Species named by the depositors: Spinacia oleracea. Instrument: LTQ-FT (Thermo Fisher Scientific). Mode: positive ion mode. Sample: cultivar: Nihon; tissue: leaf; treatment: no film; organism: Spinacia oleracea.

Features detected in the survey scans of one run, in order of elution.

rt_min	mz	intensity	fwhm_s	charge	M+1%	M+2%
43.06	425.237	1.0e4	5	-	-	-
43.09	236.184	2.1e4	35	-	-	-
43.09	691.021	1.5e4	15	-	-	-
43.12	480.309	2.3e4	14	1	25	-
43.12	308.001	1.8e4	17	-	-	-
43.12	309.998	1.7e4	18	-	-	-
43.12	552.819	1.3e4	14	-	-	-
43.12	614.241	1.2e4	22	-	-	-
43.12	502.563	8.6e3	21	-	-	-
43.12	460.688	8.6e3	17	-	-	-
43.14	614.252	1.7e4	46	-	-	-
43.14	394.875	9.3e3	12	-	-	-
43.14	425.249	8.8e3	14	-	-	-
43.17	520.329	1.8e4	15	1	31	-
43.17	1262.823	1.8e4	13	1	64	24
43.17	1128.619	1.7e4	15	1	65	23
43.17	1039.676	9.3e3	12	1	78	-
43.17	1336.850	7.6e3	13	1	87	-
43.20	541.617	9.1e3	15	-	-	-
43.20	614.232	7.7e3	15	-	-	-
43.23	789.739	1.4e4	24	-	-	-
43.23	425.254	1.2e4	26	-	-	-
43.23	921.364	1.0e4	42	-	-	-
43.23	1382.010	1.0e4	12	-	-	-
43.23	368.555	7.8e3	39	-	-	-
43.26	614.276	8.8e3	11	-	-	-
43.28	309.998	1.6e4	10	-	-	-
43.32	614.262	1.5e4	24	-	-	-
43.32	691.041	1.5e4	20	-	-	-
43.32	394.886	1.1e4	31	-	-	-
43.32	1105.646	7.9e3	14	-	-	-
43.35	552.837	1.3e4	31	-	-	-
43.35	460.700	9.8e3	28	-	-	-
43.35	921.377	8.9e3	24	-	-	-
43.37	236.184	2.1e4	28	-	-	-
43.37	691.031	1.8e4	23	-	-	-
43.37	1105.628	1.1e4	58	-	-	-
43.41	834.542	2.0e4	154	-	-	-
43.41	460.693	1.0e4	56	-	-	-
43.41	394.880	9.7e3	37	-	-	-
43.41	425.258	8.5e3	25	-	-	-
43.44	541.282	2.5e4	75	-	-	-
43.44	761.518	1.6e4	158	-	-	-
43.44	425.262	9.1e3	32	-	-	-
43.47	614.280	1.5e4	21	-	-	-
43.47	552.854	1.3e4	15	-	-	-
43.47	789.779	1.2e4	13	-	-	-
43.47	858.542	9.1e3	165	-	-	-
43.53	308.001	1.8e4	43	-	-	-
43.53	502.594	9.5e3	15	-	-	-
43.53	921.402	8.6e3	10	-	-	-
43.53	425.273	8.2e3	19	-	-	-
43.56	818.519	2.4e4	258	-	-	-
43.56	835.546	8.6e3	145	-	-	-
43.56	1352.768	7.6e3	167	-	-	-
43.60	350.117	2.2e4	106	-	-	-
43.66	747.575	1.3e4	252	-	-	-
43.66	1351.765	9.7e3	165	-	-	-
43.66	760.587	7.9e3	196	-	-	-
43.69	790.562	1.3e4	246	-	-	-
43.69	381.036	1.0e4	147	-	-	-
43.73	715.512	1.4e4	151	1	19	-
43.76	236.184	2.0e4	13	-	-	-
43.76	552.843	1.2e4	37	-	-	-
43.76	502.587	8.6e3	22	-	-	-
43.76	425.268	8.1e3	21	-	-	-
43.79	759.630	9.6e3	293	-	-	-
43.79	1105.667	9.2e3	30	-	-	-
43.79	921.389	8.4e3	10	-	-	-
43.82	614.264	1.4e4	21	-	-	-
43.82	1382.052	1.0e4	30	-	-	-
43.82	394.888	8.9e3	15	-	-	-
43.82	425.263	7.7e3	29	-	-	-
43.85	691.053	1.6e4	19	-	-	-
43.85	789.771	1.2e4	32	-	-	-
43.85	460.704	7.5e3	38	-	-	-
43.88	614.273	1.5e4	28	-	-	-
43.88	394.899	9.6e3	24	-	-	-
43.88	425.275	7.7e3	13	-	-	-
43.91	517.338	1.1e4	9	1	24	-
43.91	534.365	7.4e3	11	-	-	-
44.00	691.039	1.6e4	11	-	-	-
44.00	614.256	1.5e4	9	-	-	-
44.00	552.831	1.3e4	9	-	-	-
44.00	425.257	8.3e3	20	-	-	-
44.03	309.998	1.7e4	26	1	25	31
44.03	1222.793	1.1e4	22	1	83	-
44.10	308.001	1.7e4	13	-	-	-
44.10	378.030	7.5e3	62	-	-	-
44.13	552.847	1.2e4	11	-	-	-
44.13	425.270	1.0e4	18	-	-	-
44.13	394.893	9.3e3	49	-	-	-
44.13	460.708	8.4e3	41	-	-	-
44.13	382.030	7.7e3	53	-	-	-
44.22	1182.160	9.9e3	45	-	-	-
44.28	746.572	2.5e4	248	-	-	-
44.28	394.903	9.4e3	27	-	-	-
44.31	691.072	1.6e4	17	-	-	-
44.31	614.286	1.6e4	15	-	-	-
44.31	789.793	1.3e4	17	-	-	-
44.31	552.860	1.3e4	13	-	-	-
44.31	502.601	9.9e3	19	-	-	-
44.31	1382.096	9.7e3	11	-	-	-
44.31	921.418	9.2e3	15	-	-	-
44.31	425.278	8.9e3	21	-	-	-
44.31	460.719	8.7e3	17	-	-	-
44.35	541.282	2.5e4	51	-	-	-
44.35	571.474	2.2e4	254	-	-	-
44.35	812.420	8.0e3	53	-	-	-
44.38	308.001	1.8e4	21	-	-	-
44.51	309.998	1.9e4	49	-	-	-
44.51	691.093	1.4e4	13	-	-	-
44.51	614.307	1.3e4	12	-	-	-
44.51	552.877	1.2e4	13	-	-	-
44.51	789.818	1.1e4	12	-	-	-
44.51	1105.724	9.0e3	13	-	-	-
44.51	460.732	8.8e3	23	-	-	-
44.51	447.252	8.5e3	40	-	-	-
44.51	425.293	8.3e3	23	-	-	-
44.51	921.446	7.4e3	10	-	-	-
44.54	736.493	2.6e4	68	1	55	12
44.60	572.477	9.6e3	127	-	-	-
44.63	394.895	9.9e3	15	-	-	-
44.63	502.588	9.7e3	21	-	-	-
44.63	541.616	9.7e3	15	-	-	-
44.67	1382.131	9.1e3	15	-	-	-
44.70	236.184	2.3e4	45	-	-	-
44.70	308.001	1.9e4	17	-	-	-
44.70	691.053	1.6e4	17	-	-	-
44.70	614.275	1.5e4	23	-	-	-
44.70	764.533	1.2e4	53	-	-	-
44.70	425.271	9.1e3	9	-	-	-
44.70	460.706	8.2e3	15	-	-	-
44.73	691.083	1.5e4	30	-	-	-
44.73	789.803	1.1e4	17	-	-	-
44.76	614.292	1.4e4	19	-	-	-
44.76	552.868	1.2e4	36	-	-	-
44.76	1105.708	1.0e4	11	-	-	-
44.76	921.429	8.5e3	21	-	-	-
44.76	502.605	7.8e3	9	-	-	-
44.76	394.908	7.6e3	51	-	-	-
44.82	614.264	1.5e4	25	-	-	-
44.82	394.885	9.1e3	13	-	-	-
44.82	425.260	9.1e3	13	-	-	-
44.82	460.697	8.6e3	9	-	-	-
44.85	747.507	1.4e4	44	1	45	-
44.85	683.423	9.8e3	11	1	37	-
44.85	541.616	9.6e3	13	-	-	-
44.88	614.282	1.4e4	23	-	-	-
44.88	460.719	8.9e3	44	-	-	-
44.91	614.303	8.8e3	15	-	-	-
44.98	614.273	1.6e4	31	-	-	-
44.98	552.848	1.3e4	8	-	-	-
44.98	1105.671	9.6e3	27	-	-	-
44.98	368.564	7.5e3	11	-	-	-
45.01	639.444	7.5e3	21	-	-	-
45.07	552.858	1.3e4	36	-	-	-
45.07	502.594	9.5e3	30	-	-	-
45.07	394.896	8.6e3	29	-	-	-
45.11	638.441	1.8e4	25	-	-	-
45.14	308.001	2.0e4	32	-	-	-
45.14	691.070	1.5e4	26	-	-	-
45.14	729.496	8.5e3	49	-	-	-
45.14	502.603	8.4e3	36	-	-	-
45.17	236.184	2.0e4	13	-	-	-
45.26	691.063	1.4e4	19	-	-	-
45.30	541.617	8.9e3	27	-	-	-
45.30	789.836	7.3e3	8	-	-	-
45.30	614.324	7.3e3	9	-	-	-
45.36	309.998	1.9e4	20	-	-	-
45.36	1126.692	7.9e3	94	-	-	-
45.42	614.314	1.4e4	10	-	-	-
45.42	691.102	1.3e4	18	-	-	-
45.42	552.884	1.3e4	10	-	-	-
45.42	381.036	1.0e4	12	-	-	-
45.42	394.918	1.0e4	10	-	-	-
45.42	789.820	9.9e3	18	-	-	-
45.42	502.623	9.3e3	6	-	-	-
45.42	425.296	7.9e3	21	-	-	-
45.46	236.184	2.1e4	22	-	-	-
45.46	853.142	1.1e4	14	-	-	-
45.46	394.910	8.7e3	22	-	-	-
45.46	502.609	8.6e3	24	-	-	-
45.49	614.296	1.5e4	29	-	-	-
45.49	1105.709	9.0e3	16	-	-	-
45.53	614.303	1.6e4	14	-	-	-
45.53	789.804	1.3e4	21	-	-	-
45.53	394.913	1.0e4	10	-	-	-
45.53	460.729	1.0e4	16	-	-	-
45.53	425.290	9.0e3	10	-	-	-
45.53	502.615	8.9e3	16	-	-	-
45.53	368.585	7.3e3	12	-	-	-
45.59	1287.706	8.9e3	69	-	-	-
45.59	502.573	7.8e3	15	-	-	-
45.59	460.693	7.7e3	12	-	-	-
45.59	853.809	7.3e3	25	-	-	-
45.66	552.841	1.2e4	12	-	-	-
45.66	506.325	1.1e4	12	-	-	-
45.66	425.264	7.6e3	10	-	-	-
45.66	460.700	7.4e3	14	-	-	-
